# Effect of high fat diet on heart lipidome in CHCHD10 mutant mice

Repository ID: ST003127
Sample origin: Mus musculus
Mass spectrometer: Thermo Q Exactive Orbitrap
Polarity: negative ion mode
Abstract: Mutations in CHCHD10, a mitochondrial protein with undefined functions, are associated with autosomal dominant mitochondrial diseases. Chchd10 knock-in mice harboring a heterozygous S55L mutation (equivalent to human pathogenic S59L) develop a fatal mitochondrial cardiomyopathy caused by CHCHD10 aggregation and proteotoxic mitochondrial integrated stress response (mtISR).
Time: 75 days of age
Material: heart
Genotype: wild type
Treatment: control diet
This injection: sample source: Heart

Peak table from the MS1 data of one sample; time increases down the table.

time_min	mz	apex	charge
14.60	913.4576	1.1e5	1
14.60	764.5009	1.0e5	1
14.60	669.4504	9.0e4	1
14.60	1105.4864	4.6e4	-
14.62	909.5516	4.9e5	1
14.62	842.5142	1.7e5	-
14.62	791.5181	8.8e4	-
14.62	977.5389	6.9e4	-
14.62	878.5950	6.7e4	-
14.64	992.5640	5.4e4	1
14.66	446.3765	1.0e5	-
14.70	1031.4636	5.1e4	-
14.72	782.4983	5.2e5	1
14.72	918.4962	2.5e5	1
14.72	853.5342	1.0e5	1
14.72	970.6543	8.8e4	1
14.72	986.4802	8.6e4	1
14.72	804.4817	6.3e4	1
14.72	735.4612	5.2e4	-
14.74	904.5331	1.7e5	1
14.74	693.4713	1.7e5	1
14.74	748.5141	1.1e5	1
14.74	963.4767	8.5e4	1
14.74	891.4805	7.7e4	1
14.74	972.5211	5.4e4	1
14.74	826.5159	4.8e4	1
14.76	969.4918	1.8e5	1
14.76	869.5332	1.4e5	-
14.76	917.5693	9.6e4	-
14.76	917.4826	7.9e4	-
14.76	265.1477	5.1e4	-
14.78	968.5635	1.7e5	-
14.78	832.5508	1.5e5	-
14.78	984.5316	5.2e4	-
14.79	907.5347	8.2e4	-
14.79	976.5062	7.1e4	1
14.79	926.5091	5.9e4	-
14.79	930.5031	4.7e4	-
14.79	730.4816	4.3e4	-
14.81	1066.4799	6.6e4	-
14.81	870.5388	5.0e4	-
14.83	980.5181	2.9e5	1
14.83	1041.4870	4.7e4	-
14.85	986.5352	5.5e5	1
14.85	908.5173	2.1e5	-
14.85	850.4923	1.6e5	-
14.85	1048.5057	1.2e5	1
14.85	1054.5225	1.2e5	1
14.85	964.5396	1.1e5	1
14.85	996.6699	1.1e5	1
14.85	996.4956	8.8e4	-
14.85	969.5656	8.3e4	-
14.85	943.4955	5.5e4	-
14.85	903.5854	5.2e4	-
14.85	1116.4928	4.6e4	-
14.85	212.7684	4.5e4	-
14.87	902.5282	2.2e5	1
14.87	1002.5093	1.2e5	-
14.87	910.5152	8.7e4	1
14.87	1038.4932	7.7e4	-
14.87	849.9032	5.1e4	-
14.89	935.5364	3.9e5	1
14.89	934.5220	3.3e5	-
14.89	790.5406	3.0e5	1
14.89	695.4655	1.7e5	1
14.89	998.4899	1.3e5	1
14.89	212.6431	1.3e5	-
14.89	970.5187	7.1e4	1
14.89	865.5768	6.8e4	-
14.89	212.8940	5.3e4	-
14.89	1071.5093	5.2e4	-
14.89	1064.4802	5.1e4	1
14.89	820.5157	4.9e4	-
14.91	927.5222	5.5e5	1
14.91	995.5072	1.5e5	-
14.91	1003.5252	1.4e5	-
14.91	997.5042	9.5e4	-
14.91	989.4909	6.5e4	-
14.91	991.6396	6.4e4	1
14.91	898.4871	4.3e4	-
14.93	944.5094	1.7e5	1
14.93	930.5447	6.7e4	-
14.93	721.4931	6.3e4	-
14.95	711.4806	5.2e4	-
14.95	1093.3007	4.9e4	-
14.97	944.5621	2.4e5	1
14.97	893.5672	1.3e5	-
14.97	204.4012	4.7e4	-
14.99	719.4874	6.0e5	1
14.99	1592.0684	5.6e5	1
14.99	992.4833	4.6e4	-
15.01	895.5348	2.1e5	1
15.01	808.5499	1.7e5	1
15.01	803.5545	1.2e5	-
15.01	787.5720	1.1e5	-
15.01	866.5477	9.6e4	-
15.01	1000.4273	8.1e4	-
15.01	689.0030	5.5e4	-
15.03	1542.0528	2.5e5	1
15.03	710.4774	1.1e5	-
15.03	1579.0191	9.5e4	-
15.03	901.5029	9.5e4	-
15.03	931.4383	9.4e4	-
15.03	785.9231	6.7e4	-
15.03	787.0751	6.4e4	-
15.03	740.5217	6.3e4	-
15.03	1012.5511	6.2e4	-
15.03	650.9489	6.2e4	-
15.03	242.1757	5.5e4	-
15.03	833.5524	5.3e4	-
15.03	602.8916	5.2e4	-
15.05	916.4654	4.4e5	1
15.05	870.4695	4.2e5	-
15.05	884.4843	3.1e5	1
15.05	934.4385	1.7e5	-
15.05	1566.0554	1.1e5	1
15.05	823.5412	6.5e4	-
15.07	973.4420	1.9e5	1
15.07	973.5925	1.1e5	1
15.07	1002.4270	7.7e4	1
15.07	886.4330	7.3e4	-
15.09	526.4474	5.1e5	1
15.09	543.4380	3.5e5	1
15.09	1596.0008	3.4e5	1
15.09	844.4664	3.2e5	1
15.09	906.4666	1.5e5	1
15.09	932.4402	1.5e5	1
15.09	900.4894	1.3e5	-
15.09	516.4183	1.2e5	1
15.09	1475.0613	8.6e4	-
15.09	888.4627	8.5e4	-
15.09	837.4903	7.4e4	1
15.09	1557.0156	6.5e4	1
15.09	978.5365	6.2e4	-
15.09	690.0043	6.1e4	-
15.09	763.5106	5.2e4	-
15.10	849.5046	3.7e5	-
15.10	868.5305	1.9e5	1
15.10	984.4543	1.8e5	1
15.10	938.4570	1.6e5	-
15.10	991.4766	1.2e5	-
15.10	812.4858	1.1e5	-
15.10	935.4411	1.1e5	1
15.10	887.4595	7.1e4	-
15.10	1045.4223	5.5e4	1
15.10	1041.4261	5.2e4	-
15.12	939.4724	2.0e5	1
15.12	765.5765	1.0e5	1
15.12	813.4904	9.7e4	-
15.12	473.2820	8.4e4	-
15.12	778.5031	4.9e4	-
15.14	764.5244	2.1e5	1
15.14	1007.4606	7.4e4	-
15.14	1052.4415	7.2e4	1
15.14	235.9256	6.9e4	-
15.14	750.5396	6.2e4	-
15.14	528.4547	5.1e4	-
15.14	756.4976	4.4e4	-
15.14	673.5236	4.4e4	-
15.16	832.5138	3.9e5	-
15.16	758.4978	2.3e5	1
15.16	990.4683	1.7e5	-
15.16	871.5337	9.3e4	1
15.16	847.4682	6.5e4	-
15.18	795.5180	5.4e5	1
15.18	1524.0080	1.2e5	1
15.18	912.4529	7.0e4	1
15.18	1006.4435	5.8e4	-
15.18	1058.4589	5.6e4	-
15.18	956.4617	5.4e4	-
15.18	1065.9944	5.3e4	-
15.20	834.5654	1.6e5	1
15.20	1545.9894	5.2e4	1
15.20	863.5067	4.9e4	-
15.20	814.5204	4.4e4	-
15.22	804.4806	3.3e5	1
15.22	821.4724	1.1e5	1
15.22	794.4509	5.9e4	-
15.22	265.1474	5.4e4	-
15.22	969.5678	5.1e4	-
15.22	866.4508	4.8e4	1
15.22	799.4878	4.6e4	-
15.24	892.5311	1.5e5	-
15.24	943.5488	5.3e4	-
15.24	1040.4816	5.3e4	1
15.24	1048.5095	4.5e4	1
15.26	812.5230	6.7e4	-
15.26	744.4973	6.5e4	-
15.26	782.5347	5.3e4	1
15.28	900.5765	5.9e5	1
15.28	818.5321	3.3e5	1
15.28	1568.0678	2.2e5	1
15.28	979.5253	1.5e5	1
15.28	870.5849	6.4e4	-
15.28	806.4900	5.7e4	-
15.28	954.5057	5.0e4	-
15.28	347.0393	4.6e4	-
15.30	784.5140	2.8e5	1
15.30	823.5502	1.3e5	-
15.30	1518.0535	1.2e5	1
